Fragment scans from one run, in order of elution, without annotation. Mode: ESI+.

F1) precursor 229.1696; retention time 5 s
| ProductMz | RelativeIntensity |
| :-: | :-: |
| 52.0588 | 2 |
| 84.9592 | 2 |
| 184.1715 | 2 |
| 192.0402 | 2 |
| 200.9165 | 2 |
| 229.1694 | 100 |

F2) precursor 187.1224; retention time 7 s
| ProductMz | RelativeIntensity |
| :-: | :-: |
| 54.0517 | 2 |
| 83.0855 | 4 |
| 88.0215 | 16 |
| 105.0480 | 3 |
| 187.1223 | 100 |

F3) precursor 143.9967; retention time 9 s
| ProductMz | RelativeIntensity |
| :-: | :-: |
| 60.0449 | 2 |
| 83.9300 | 3 |
| 84.9597 | 100 |
| 97.0079 | 9 |
| 102.0129 | 2 |
| 102.9482 | 6 |
| 102.9700 | 16 |
| 119.9510 | 3 |
| 120.0234 | 29 |
| 120.9651 | 3 |
| 120.9809 | 3 |
| 121.9660 | 11 |
| 122.0191 | 41 |

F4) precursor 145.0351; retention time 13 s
| ProductMz | RelativeIntensity |
| :-: | :-: |
| 84.9597 | 14 |
| 97.0074 | 8 |
| 100.0243 | 5 |
| 104.0084 | 2 |
| 105.0033 | 4 |
| 118.0346 | 5 |
| 121.9660 | 10 |
| 122.0191 | 100 |
| 128.0192 | 18 |

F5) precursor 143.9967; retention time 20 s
| ProductMz | RelativeIntensity |
| :-: | :-: |
| 78.9974 | 5 |
| 83.9301 | 5 |
| 84.9597 | 100 |
| 97.0076 | 10 |
| 102.0133 | 2 |
| 102.9485 | 7 |
| 102.9702 | 15 |
| 119.9510 | 3 |
| 120.0234 | 40 |
| 120.9813 | 5 |
| 121.9659 | 9 |
| 122.0191 | 48 |

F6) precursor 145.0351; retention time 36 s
| ProductMz | RelativeIntensity |
| :-: | :-: |
| 84.9596 | 18 |
| 97.0072 | 8 |
| 104.0089 | 2 |
| 121.9661 | 12 |
| 122.0191 | 100 |

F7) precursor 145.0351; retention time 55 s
| ProductMz | RelativeIntensity |
| :-: | :-: |
| 84.9598 | 16 |
| 97.0077 | 9 |
| 102.9698 | 2 |
| 121.9659 | 11 |
| 122.0191 | 100 |

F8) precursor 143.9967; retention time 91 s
| ProductMz | RelativeIntensity |
| :-: | :-: |
| 78.9970 | 2 |
| 84.9597 | 100 |
| 97.0073 | 9 |
| 102.0129 | 2 |
| 102.9703 | 17 |
| 120.0235 | 38 |
| 120.9808 | 6 |
| 121.9660 | 5 |
| 122.0191 | 48 |

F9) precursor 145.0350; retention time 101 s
| ProductMz | RelativeIntensity |
| :-: | :-: |
| 84.9597 | 20 |
| 97.0074 | 7 |
| 104.0085 | 2 |
| 121.9661 | 12 |
| 122.0191 | 100 |

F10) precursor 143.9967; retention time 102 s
| ProductMz | RelativeIntensity |
| :-: | :-: |
| 78.9972 | 5 |
| 84.9597 | 100 |
| 97.0076 | 17 |
| 102.0126 | 3 |
| 102.9702 | 17 |
| 120.0234 | 47 |
| 120.9804 | 3 |
| 121.9659 | 9 |
| 122.0191 | 50 |

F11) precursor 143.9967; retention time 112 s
| ProductMz | RelativeIntensity |
| :-: | :-: |
| 60.9870 | 3 |
| 78.9975 | 5 |
| 84.9597 | 100 |
| 97.0075 | 17 |
| 102.0131 | 3 |
| 102.9702 | 15 |
| 120.0235 | 41 |
| 120.9812 | 2 |
| 121.9663 | 7 |
| 122.0191 | 53 |

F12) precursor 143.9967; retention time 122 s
| ProductMz | RelativeIntensity |
| :-: | :-: |
| 78.9973 | 2 |
| 84.9597 | 100 |
| 97.0075 | 17 |
| 102.0133 | 3 |
| 102.9701 | 15 |
| 120.0234 | 59 |
| 120.9809 | 3 |
| 121.9658 | 12 |
| 122.0191 | 55 |

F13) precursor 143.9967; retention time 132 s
| ProductMz | RelativeIntensity |
| :-: | :-: |
| 60.9580 | 3 |
| 78.9972 | 7 |
| 84.9597 | 100 |
| 97.0076 | 22 |
| 102.0129 | 6 |
| 102.9702 | 14 |
| 120.0235 | 57 |
| 121.9661 | 16 |
| 122.0191 | 62 |

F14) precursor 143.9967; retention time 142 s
| ProductMz | RelativeIntensity |
| :-: | :-: |
| 60.9579 | 2 |
| 62.9294 | 3 |
| 78.9970 | 8 |
| 84.9597 | 100 |
| 97.0076 | 20 |
| 102.0130 | 7 |
| 102.9701 | 19 |
| 104.0085 | 2 |
| 120.0235 | 71 |
| 120.9807 | 3 |
| 121.9661 | 15 |
| 122.0190 | 69 |

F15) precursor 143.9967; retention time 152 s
| ProductMz | RelativeIntensity |
| :-: | :-: |
| 60.9579 | 2 |
| 60.9867 | 2 |
| 62.9294 | 3 |
| 78.9971 | 7 |
| 84.9597 | 100 |
| 97.0075 | 22 |
| 102.0132 | 7 |
| 102.9702 | 19 |
| 120.0234 | 80 |
| 120.9802 | 3 |
| 121.9663 | 17 |
| 122.0191 | 91 |

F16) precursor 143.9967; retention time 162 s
| ProductMz | RelativeIntensity |
| :-: | :-: |
| 60.9580 | 6 |
| 62.9294 | 2 |
| 78.9972 | 9 |
| 79.0179 | 6 |
| 84.9597 | 100 |
| 97.0075 | 35 |
| 102.0127 | 6 |
| 102.9700 | 12 |
| 103.9554 | 2 |
| 104.0084 | 4 |
| 120.0233 | 93 |
| 120.9807 | 3 |
| 121.0271 | 2 |
| 121.9661 | 26 |
| 122.0191 | 91 |

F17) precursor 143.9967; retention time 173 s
| ProductMz | RelativeIntensity |
| :-: | :-: |
| 60.9580 | 4 |
| 60.9867 | 3 |
| 62.9294 | 4 |
| 78.9971 | 11 |
| 79.0180 | 3 |
| 84.9597 | 96 |
| 88.0232 | 2 |
| 97.0075 | 30 |
| 102.0130 | 10 |
| 102.9701 | 13 |
| 104.0086 | 3 |
| 120.0234 | 88 |
| 120.9806 | 4 |
| 121.0272 | 2 |
| 121.9658 | 34 |
| 122.0190 | 100 |

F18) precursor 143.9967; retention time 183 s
| ProductMz | RelativeIntensity |
| :-: | :-: |
| 60.9582 | 6 |
| 60.9871 | 2 |
| 62.9297 | 3 |
| 78.9971 | 6 |
| 79.0182 | 2 |
| 84.9597 | 86 |
| 97.0075 | 28 |
| 102.0130 | 10 |
| 102.9700 | 16 |
| 103.9558 | 3 |
| 104.0085 | 3 |
| 120.0234 | 100 |
| 120.9809 | 3 |
| 121.0273 | 2 |
| 121.9660 | 33 |
| 122.0191 | 96 |

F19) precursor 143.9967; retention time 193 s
| ProductMz | RelativeIntensity |
| :-: | :-: |
| 60.9580 | 3 |
| 60.9869 | 3 |
| 62.9293 | 3 |
| 78.9970 | 8 |
| 79.0181 | 4 |
| 84.9596 | 84 |
| 97.0075 | 32 |
| 102.0128 | 7 |
| 102.9702 | 14 |
| 103.9552 | 4 |
| 104.0083 | 3 |
| 120.0234 | 88 |
| 121.9659 | 34 |
| 122.0190 | 100 |

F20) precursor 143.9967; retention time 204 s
| ProductMz | RelativeIntensity |
| :-: | :-: |
| 60.9580 | 7 |
| 62.9293 | 3 |
| 78.9970 | 6 |
| 79.0177 | 11 |
| 84.9597 | 69 |
| 97.0075 | 32 |
| 102.0128 | 7 |
| 102.9700 | 12 |
| 104.0085 | 2 |
| 120.0234 | 70 |
| 120.9806 | 6 |
| 121.9659 | 32 |
| 122.0190 | 100 |

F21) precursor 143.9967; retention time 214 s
| ProductMz | RelativeIntensity |
| :-: | :-: |
| 60.9579 | 4 |
| 62.9293 | 8 |
| 78.9971 | 8 |
| 79.0181 | 9 |
| 84.9596 | 83 |
| 88.0231 | 3 |
| 97.0075 | 21 |
| 102.0131 | 7 |
| 102.9703 | 12 |
| 103.9551 | 3 |
| 104.0083 | 3 |
| 120.0234 | 79 |
| 120.9804 | 7 |
| 121.0269 | 2 |
| 121.9660 | 42 |
| 122.0190 | 100 |

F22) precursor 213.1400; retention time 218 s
| ProductMz | RelativeIntensity |
| :-: | :-: |
| 88.0756 | 12 |
| 129.0478 | 11 |
| 131.9297 | 13 |
| 145.0428 | 34 |
| 149.9399 | 32 |
| 195.1309 | 11 |
| 213.1413 | 100 |

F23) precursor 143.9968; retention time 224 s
| ProductMz | RelativeIntensity |
| :-: | :-: |
| 56.9653 | 2 |
| 60.9581 | 3 |
| 62.9296 | 6 |
| 78.9974 | 4 |
| 79.0182 | 10 |
| 84.9597 | 70 |
| 88.0236 | 3 |
| 97.0075 | 23 |
| 102.0133 | 7 |
| 102.9705 | 8 |
| 103.9558 | 3 |
| 120.0234 | 56 |
| 120.9811 | 3 |
| 121.9659 | 30 |
| 122.0191 | 100 |

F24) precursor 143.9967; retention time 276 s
| ProductMz | RelativeIntensity |
| :-: | :-: |
| 56.9652 | 3 |
| 60.9581 | 10 |
| 60.9868 | 2 |
| 62.9293 | 19 |
| 70.0127 | 4 |
| 78.9973 | 4 |
| 79.0180 | 37 |
| 84.9597 | 60 |
| 88.0230 | 15 |
| 97.0075 | 22 |
| 102.9702 | 11 |
| 102.9988 | 2 |
| 103.9556 | 9 |
| 112.9601 | 2 |
| 120.0235 | 44 |
| 120.9651 | 5 |
| 121.9659 | 82 |
| 122.0191 | 100 |

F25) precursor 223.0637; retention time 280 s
| ProductMz | RelativeIntensity |
| :-: | :-: |
| 52.9281 | 14 |
| 83.9809 | 14 |
| 176.9806 | 17 |
| 209.0105 | 18 |
| 223.0637 | 100 |

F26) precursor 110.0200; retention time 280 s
| ProductMz | RelativeIntensity |
| :-: | :-: |
| 67.0545 | 6 |
| 68.0499 | 3 |
| 70.0168 | 3 |
| 70.0652 | 3 |
| 72.9373 | 3 |
| 77.9989 | 11 |
| 83.0604 | 3 |
| 87.0040 | 100 |
| 88.0044 | 3 |
| 96.0091 | 12 |

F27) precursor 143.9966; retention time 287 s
| ProductMz | RelativeIntensity |
| :-: | :-: |
| 60.9579 | 4 |
| 62.9293 | 17 |
| 78.9972 | 3 |
| 79.0179 | 8 |
| 84.9597 | 56 |
| 88.0230 | 2 |
| 97.0076 | 14 |
| 102.9701 | 13 |
| 103.9554 | 15 |
| 120.0234 | 36 |
| 120.9645 | 4 |
| 121.9659 | 100 |
| 122.0191 | 91 |

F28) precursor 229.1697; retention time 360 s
| ProductMz | RelativeIntensity |
| :-: | :-: |
| 74.0672 | 5 |
| 229.1696 | 100 |

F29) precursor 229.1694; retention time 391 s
| ProductMz | RelativeIntensity |
| :-: | :-: |
| 62.1286 | 3 |
| 96.1547 | 4 |
| 138.2519 | 4 |
| 180.3488 | 4 |
| 220.3529 | 4 |
| 229.1696 | 100 |

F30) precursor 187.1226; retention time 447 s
| ProductMz | RelativeIntensity |
| :-: | :-: |
| 67.9535 | 2 |
| 88.0215 | 13 |
| 103.9757 | 2 |
| 122.9642 | 9 |
| 185.0429 | 2 |
| 187.1225 | 100 |

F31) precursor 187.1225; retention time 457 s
| ProductMz | RelativeIntensity |
| :-: | :-: |
| 55.9964 | 2 |
| 69.9379 | 1 |
| 83.0853 | 2 |
| 88.0214 | 11 |
| 122.9642 | 7 |
| 187.1224 | 100 |

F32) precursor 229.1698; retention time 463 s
| ProductMz | RelativeIntensity |
| :-: | :-: |
| 200.8702 | 2 |
| 229.1696 | 100 |

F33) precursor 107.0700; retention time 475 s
| ProductMz | RelativeIntensity |
| :-: | :-: |
| 66.0342 | 27 |
| 79.0544 | 15 |
| 85.0067 | 14 |
| 91.0543 | 14 |
| 107.0730 | 100 |

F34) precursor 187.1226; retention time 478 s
| ProductMz | RelativeIntensity |
| :-: | :-: |
| 83.0853 | 1 |
| 88.0217 | 10 |
| 122.9642 | 6 |
| 187.1225 | 100 |

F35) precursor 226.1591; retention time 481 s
| ProductMz | RelativeIntensity |
| :-: | :-: |
| 51.0359 | 3 |
| 65.0966 | 5 |
| 69.0702 | 7 |
| 82.0620 | 5 |
| 90.9767 | 57 |
| 97.1277 | 5 |
| 226.1592 | 100 |

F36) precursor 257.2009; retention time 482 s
| ProductMz | RelativeIntensity |
| :-: | :-: |
| 51.9129 | 5 |
| 72.9309 | 5 |
| 173.9884 | 11 |
| 257.2018 | 100 |

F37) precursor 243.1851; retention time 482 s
| ProductMz | RelativeIntensity |
| :-: | :-: |
| 74.9091 | 5 |
| 222.8631 | 6 |
| 243.1853 | 100 |

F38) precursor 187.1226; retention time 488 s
| ProductMz | RelativeIntensity |
| :-: | :-: |
| 51.0021 | 1 |
| 65.9536 | 1 |
| 83.0852 | 2 |
| 88.0217 | 12 |
| 117.8621 | 1 |
| 122.9645 | 9 |
| 187.1224 | 100 |

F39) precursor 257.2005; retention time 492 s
| ProductMz | RelativeIntensity |
| :-: | :-: |
| 75.9179 | 5 |
| 87.9769 | 11 |
| 99.0687 | 5 |
| 173.9885 | 7 |
| 257.2010 | 100 |

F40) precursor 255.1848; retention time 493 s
| ProductMz | RelativeIntensity |
| :-: | :-: |
| 72.0812 | 6 |
| 92.9158 | 7 |
| 229.7452 | 6 |
| 255.1851 | 100 |

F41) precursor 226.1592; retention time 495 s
| ProductMz | RelativeIntensity |
| :-: | :-: |
| 54.0190 | 3 |
| 62.9956 | 4 |
| 68.8902 | 4 |
| 90.9765 | 40 |
| 91.0545 | 5 |
| 101.0423 | 4 |
| 166.0674 | 4 |
| 226.1591 | 100 |

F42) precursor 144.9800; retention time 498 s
| ProductMz | RelativeIntensity |
| :-: | :-: |
| 62.9294 | 20 |
| 103.9555 | 13 |
| 121.9660 | 100 |
| 144.9819 | 3 |

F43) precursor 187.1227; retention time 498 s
| ProductMz | RelativeIntensity |
| :-: | :-: |
| 83.0856 | 1 |
| 88.0217 | 9 |
| 96.8896 | 1 |
| 98.9239 | 1 |
| 103.9997 | 1 |
| 107.9596 | 1 |
| 122.9641 | 5 |
| 145.9790 | 1 |
| 169.0546 | 1 |
| 172.0996 | 1 |
| 187.1225 | 100 |

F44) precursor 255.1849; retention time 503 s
| ProductMz | RelativeIntensity |
| :-: | :-: |
| 69.0705 | 5 |
| 126.1656 | 5 |
| 255.1849 | 100 |

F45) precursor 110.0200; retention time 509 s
| ProductMz | RelativeIntensity |
| :-: | :-: |
| 68.0497 | 2 |
| 69.0450 | 8 |
| 70.0652 | 3 |
| 72.9373 | 3 |
| 77.9988 | 11 |
| 83.0605 | 3 |
| 86.0062 | 3 |
| 87.0040 | 100 |
| 88.0044 | 2 |
| 90.9475 | 2 |
| 93.0447 | 4 |
| 96.0092 | 9 |

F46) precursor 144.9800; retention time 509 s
| ProductMz | RelativeIntensity |
| :-: | :-: |
| 62.9294 | 19 |
| 103.9555 | 12 |
| 121.9660 | 100 |
| 144.9820 | 4 |

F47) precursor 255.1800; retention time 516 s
| ProductMz | RelativeIntensity |
| :-: | :-: |
| 83.0346 | 74 |
| 116.1142 | 74 |
| 208.7553 | 80 |
| 226.1479 | 71 |
| 232.9189 | 71 |
| 240.1625 | 100 |
| 253.2732 | 71 |

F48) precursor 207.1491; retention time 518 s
| ProductMz | RelativeIntensity |
| :-: | :-: |
| 106.0653 | 2 |
| 115.9640 | 100 |
| 116.9713 | 2 |
| 133.9745 | 32 |
| 148.1120 | 11 |
| 149.0595 | 3 |
| 156.9908 | 3 |
| 162.1274 | 3 |
| 165.1139 | 2 |
| 165.9907 | 8 |
| 184.0018 | 11 |
| 190.0970 | 2 |
| 207.1490 | 50 |

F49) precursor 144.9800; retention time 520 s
| ProductMz | RelativeIntensity |
| :-: | :-: |
| 62.9294 | 21 |
| 103.9555 | 13 |
| 121.9661 | 100 |
| 144.9819 | 5 |

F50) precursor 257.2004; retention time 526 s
| ProductMz | RelativeIntensity |
| :-: | :-: |
| 57.0612 | 3 |
| 64.8857 | 2 |
| 66.0419 | 2 |
| 87.9768 | 3 |
| 173.9882 | 4 |
| 185.8544 | 3 |
| 191.7848 | 3 |
| 198.1268 | 5 |
| 257.2008 | 100 |

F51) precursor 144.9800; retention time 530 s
| ProductMz | RelativeIntensity |
| :-: | :-: |
| 62.9294 | 20 |
| 103.9555 | 12 |
| 121.9660 | 100 |
| 144.9818 | 4 |

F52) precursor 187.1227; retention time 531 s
| ProductMz | RelativeIntensity |
| :-: | :-: |
| 88.0214 | 5 |
| 122.9640 | 3 |
| 132.0688 | 1 |
| 171.1043 | 1 |
| 187.1224 | 100 |

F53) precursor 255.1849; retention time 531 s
| ProductMz | RelativeIntensity |
| :-: | :-: |
| 69.9805 | 3 |
| 115.9344 | 3 |
| 118.1045 | 3 |
| 138.0069 | 3 |
| 216.7712 | 3 |
| 220.2543 | 3 |
| 255.1857 | 100 |

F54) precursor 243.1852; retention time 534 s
| ProductMz | RelativeIntensity |
| :-: | :-: |
| 56.0230 | 2 |
| 184.8887 | 5 |
| 243.1853 | 100 |

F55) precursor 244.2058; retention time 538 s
| ProductMz | RelativeIntensity |
| :-: | :-: |
| 163.0966 | 8 |
| 166.8151 | 5 |
| 190.0876 | 6 |
| 244.2082 | 100 |

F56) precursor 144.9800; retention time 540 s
| ProductMz | RelativeIntensity |
| :-: | :-: |
| 62.9294 | 20 |
| 103.9555 | 13 |
| 120.9650 | 3 |
| 121.9661 | 100 |
| 144.9821 | 3 |

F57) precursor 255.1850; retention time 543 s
| ProductMz | RelativeIntensity |
| :-: | :-: |
| 86.9901 | 3 |
| 221.1927 | 3 |
| 255.1854 | 100 |

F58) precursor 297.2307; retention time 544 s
| ProductMz | RelativeIntensity |
| :-: | :-: |
| 57.0702 | 6 |
| 61.0260 | 7 |
| 195.1330 | 7 |
| 233.8997 | 29 |
| 242.3005 | 7 |
| 251.9099 | 8 |
| 295.2868 | 8 |
| 297.2320 | 100 |

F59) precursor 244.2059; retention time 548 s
| ProductMz | RelativeIntensity |
| :-: | :-: |
| 100.1135 | 5 |
| 157.9480 | 5 |
| 244.2076 | 100 |

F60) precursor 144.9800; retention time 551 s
| ProductMz | RelativeIntensity |
| :-: | :-: |
| 62.9294 | 19 |
| 103.9556 | 13 |
| 120.9650 | 2 |
| 121.9661 | 100 |
| 144.9818 | 3 |

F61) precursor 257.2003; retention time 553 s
| ProductMz | RelativeIntensity |
| :-: | :-: |
| 59.0218 | 2 |
| 87.9321 | 2 |
| 87.9768 | 2 |
| 109.9651 | 3 |
| 110.1407 | 3 |
| 134.8712 | 3 |
| 198.1266 | 3 |
| 216.8035 | 3 |
| 257.2007 | 100 |

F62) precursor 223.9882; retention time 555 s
| ProductMz | RelativeIntensity |
| :-: | :-: |
| 177.9579 | 100 |

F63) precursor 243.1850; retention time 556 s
| ProductMz | RelativeIntensity |
| :-: | :-: |
| 60.9535 | 3 |
| 63.9883 | 2 |
| 134.0986 | 3 |
| 171.2050 | 3 |
| 243.1853 | 100 |

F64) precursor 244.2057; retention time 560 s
| ProductMz | RelativeIntensity |
| :-: | :-: |
| 74.0530 | 6 |
| 202.1615 | 5 |
| 244.2078 | 100 |

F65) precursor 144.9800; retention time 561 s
| ProductMz | RelativeIntensity |
| :-: | :-: |
| 62.9294 | 18 |
| 103.9555 | 14 |
| 120.9648 | 3 |
| 121.9660 | 100 |
| 144.9822 | 3 |

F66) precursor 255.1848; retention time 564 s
| ProductMz | RelativeIntensity |
| :-: | :-: |
| 52.2163 | 3 |
| 105.5335 | 4 |
| 107.2522 | 4 |
| 163.5323 | 5 |
| 255.1855 | 100 |

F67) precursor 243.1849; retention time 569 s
| ProductMz | RelativeIntensity |
| :-: | :-: |
| 242.1902 | 23 |
| 243.1518 | 5 |
| 243.1562 | 5 |
| 243.1848 | 100 |

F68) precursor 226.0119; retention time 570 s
| ProductMz | RelativeIntensity |
| :-: | :-: |
| 113.0656 | 92 |
| 141.0121 | 88 |
| 168.0350 | 100 |
| 169.0712 | 98 |

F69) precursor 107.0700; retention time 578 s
| ProductMz | RelativeIntensity |
| :-: | :-: |
| 54.0489 | 11 |
| 93.0577 | 12 |
| 107.0729 | 100 |

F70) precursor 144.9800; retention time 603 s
| ProductMz | RelativeIntensity |
| :-: | :-: |
| 62.9294 | 19 |
| 103.9553 | 12 |
| 121.9660 | 100 |
| 144.9828 | 5 |

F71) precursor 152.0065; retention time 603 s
| ProductMz | RelativeIntensity |
| :-: | :-: |
| 88.0043 | 100 |
| 97.0096 | 77 |
| 112.0181 | 26 |
| 115.9631 | 19 |

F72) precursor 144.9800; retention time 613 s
| ProductMz | RelativeIntensity |
| :-: | :-: |
| 62.9294 | 22 |
| 103.9552 | 16 |
| 121.9660 | 100 |

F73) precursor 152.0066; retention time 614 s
| ProductMz | RelativeIntensity |
| :-: | :-: |
| 52.9929 | 6 |
| 64.0501 | 8 |
| 88.0041 | 100 |
| 97.0094 | 53 |
| 115.9638 | 16 |

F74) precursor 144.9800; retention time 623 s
| ProductMz | RelativeIntensity |
| :-: | :-: |
| 62.9293 | 20 |
| 103.9555 | 13 |
| 121.9660 | 100 |
| 144.9812 | 2 |

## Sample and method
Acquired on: Q Exactive
Study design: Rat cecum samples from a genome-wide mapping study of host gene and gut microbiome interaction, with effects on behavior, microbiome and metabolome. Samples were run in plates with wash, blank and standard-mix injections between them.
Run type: blank
Method: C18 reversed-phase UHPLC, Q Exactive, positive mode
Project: SEED - Rat Cecum
Accession: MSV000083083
